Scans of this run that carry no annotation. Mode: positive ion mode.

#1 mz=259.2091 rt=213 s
#m/z;Relative intensity
107.0610;100
114.0656;396
114.1274;999
116.0707;97
139.1199;96
143.0544;134
156.1466;400
168.1394;302
211.1613;157
213.0739;97

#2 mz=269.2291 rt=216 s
#m/z;Relative intensity
95.1015;105
98.0783;124
124.0866;222
126.1016;999
130.0696;108
143.1290;124
146.9805;122
150.9690;114
189.1287;137
193.0961;105

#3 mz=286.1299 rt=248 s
#m/z;Relative intensity
130.0664;137
143.0765;114
144.0789;474
155.0560;104
169.0183;101
169.0750;404
255.0958;110
271.1098;159
284.1194;162
286.1331;999

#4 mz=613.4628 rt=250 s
#m/z;Relative intensity
157.1264;164
205.0709;145
287.1355;142
329.1814;139
394.0482;151
402.7996;182
451.1377;145
451.2856;139
593.1439;151
613.4677;999

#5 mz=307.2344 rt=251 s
#m/z;Relative intensity
145.0707;62
186.0862;66
210.9000;79
213.0878;87
275.7180;66
298.2306;277
298.7302;128
299.2325;71
305.1538;325
307.2365;999

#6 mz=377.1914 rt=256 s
#m/z;Relative intensity
107.0496;196
135.0796;999
136.0838;285
205.0735;151
209.1154;346
213.9892;196
252.1427;151
270.0459;148
276.0674;159
311.1867;172

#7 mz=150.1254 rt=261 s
#m/z;Relative intensity
106.0651;160
107.0896;57
120.0793;270
121.0887;103
122.0931;63
134.0955;609
135.1044;999
136.1085;139
141.9788;65
150.1265;226

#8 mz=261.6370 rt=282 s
#m/z;Relative intensity
101.9490;930
128.0639;999
166.0689;964
171.0686;981
173.0579;896
176.9517;912
194.0954;981
209.0659;896
216.1229;981
235.1163;981

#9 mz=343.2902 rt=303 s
#m/z;Relative intensity
91.0524;76
109.1021;146
161.0978;82
183.1708;97
201.0608;75
240.2298;999
241.2331;212
242.2417;67
272.9878;81
293.0500;89

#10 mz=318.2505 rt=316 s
#m/z;Relative intensity
109.0640;298
122.0719;750
131.0816;184
164.1130;169
219.0473;184
226.9165;187
232.1824;182
276.2453;311
300.2396;340
318.2501;999

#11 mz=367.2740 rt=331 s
#m/z;Relative intensity
156.0357;104
195.1783;116
197.1997;999
209.0804;98
241.0306;92
281.2592;471
282.2630;113
283.2178;102
310.1958;116
352.1476;97

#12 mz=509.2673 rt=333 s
#m/z;Relative intensity
121.1007;146
123.0754;130
192.0546;137
220.9330;155
348.8871;130
368.1607;150
434.2422;155
472.3913;130
507.2755;211
509.2723;999

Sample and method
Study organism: Scleractinia
Mass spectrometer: maXis
Preparation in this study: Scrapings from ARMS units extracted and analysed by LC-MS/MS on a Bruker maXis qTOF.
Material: ARMS unit scrapings
Setting: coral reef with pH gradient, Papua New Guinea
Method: maXis qTOF LC-MS
Data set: Papua New Guinea pH gradient ARMS
